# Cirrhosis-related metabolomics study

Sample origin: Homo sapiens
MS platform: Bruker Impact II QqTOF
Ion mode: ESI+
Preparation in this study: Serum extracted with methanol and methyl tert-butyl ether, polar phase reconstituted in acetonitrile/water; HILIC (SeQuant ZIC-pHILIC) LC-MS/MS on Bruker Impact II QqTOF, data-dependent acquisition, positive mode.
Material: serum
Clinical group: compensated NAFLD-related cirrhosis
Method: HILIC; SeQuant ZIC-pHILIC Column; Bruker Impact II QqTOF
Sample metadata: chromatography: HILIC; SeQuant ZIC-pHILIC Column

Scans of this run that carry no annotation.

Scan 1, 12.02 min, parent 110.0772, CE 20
82.0555(999)  83.0636(910)

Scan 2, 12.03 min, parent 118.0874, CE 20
118.0903(999)

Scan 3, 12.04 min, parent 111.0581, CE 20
82.0558(999)  83.0635(722)  111.0593(405)

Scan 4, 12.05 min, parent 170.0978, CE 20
96.0719(999)  124.0912(573)  170.0976(546)
109.0803(433)  95.0641(262)  126.1073(240)
97.0792(218)  83.0633(174)

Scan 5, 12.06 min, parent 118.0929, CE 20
118.0899(999)

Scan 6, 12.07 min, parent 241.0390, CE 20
120.0153(999)  74.0267(901)  151.9881(686)
74.0089(501)  122.0312(382)  241.0367(194)

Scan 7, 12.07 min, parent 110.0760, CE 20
83.0630(999)  82.0558(946)

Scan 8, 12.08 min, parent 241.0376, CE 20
120.0153(999)  74.0269(735)  151.9883(682)
74.0087(381)  122.0319(289)

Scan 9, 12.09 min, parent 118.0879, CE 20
118.0906(999)

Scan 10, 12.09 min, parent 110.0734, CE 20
82.0561(999)  83.0637(989)  110.0756(570)

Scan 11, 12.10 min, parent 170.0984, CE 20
96.0713(999)  124.0909(434)  109.0800(376)
170.0970(330)  95.0638(266)  126.1068(218)
97.0790(168)  83.0639(119)

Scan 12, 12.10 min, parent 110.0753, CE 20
82.0556(999)  83.0630(865)  110.0759(437)

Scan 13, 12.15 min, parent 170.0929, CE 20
96.0716(999)  124.0912(584)  109.0799(367)
126.1063(331)  95.0633(249)  97.0786(213)
83.0635(146)

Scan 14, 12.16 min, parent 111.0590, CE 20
83.0630(999)  82.0554(997)  111.0593(508)

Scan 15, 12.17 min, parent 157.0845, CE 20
110.0750(999)  83.0634(165)  93.0484(119)
82.0554(112)  95.0635(80)  111.0789(50)

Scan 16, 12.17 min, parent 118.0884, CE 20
118.0900(999)

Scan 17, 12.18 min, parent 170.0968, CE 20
96.0717(999)  170.0987(501)  95.0635(393)
124.0906(380)  109.0800(313)  97.0786(283)
126.1073(233)  83.0645(128)

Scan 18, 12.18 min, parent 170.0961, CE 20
96.0718(999)  170.0969(371)  124.0910(354)
109.0799(330)  95.0637(260)  97.0785(195)
126.1074(166)  83.0638(106)

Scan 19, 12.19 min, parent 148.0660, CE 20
84.0476(999)

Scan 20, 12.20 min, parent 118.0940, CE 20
118.0905(999)

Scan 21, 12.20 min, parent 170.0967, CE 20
96.0714(999)  170.0979(524)  109.0795(392)
95.0634(355)  124.0911(344)  97.0793(171)
126.1058(168)  83.0626(136)

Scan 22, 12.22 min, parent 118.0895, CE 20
118.0898(999)

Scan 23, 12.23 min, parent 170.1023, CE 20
96.0717(999)  109.0793(561)  124.0908(357)
95.0640(322)  97.0791(298)  125.0754(228)
126.1068(222)  83.0630(162)

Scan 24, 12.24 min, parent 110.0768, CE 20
82.0553(999)  83.0629(810)

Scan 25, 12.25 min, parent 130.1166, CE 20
71.0630(999)

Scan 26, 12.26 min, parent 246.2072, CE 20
246.2111(999)  106.0892(218)  88.0796(202)

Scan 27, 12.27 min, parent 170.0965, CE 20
96.0719(999)  170.0973(543)  124.0902(411)
109.0805(381)  95.0638(365)  97.0787(277)
126.1061(252)  83.0633(191)

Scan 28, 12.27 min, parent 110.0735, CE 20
82.0555(999)  83.0637(561)  110.0742(540)
81.0483(521)

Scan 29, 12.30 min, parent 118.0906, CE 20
118.0906(999)

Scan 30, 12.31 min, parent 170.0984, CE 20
96.0717(999)  170.0974(392)  109.0799(357)
124.0906(228)  95.0638(195)  126.1062(157)
97.0786(105)
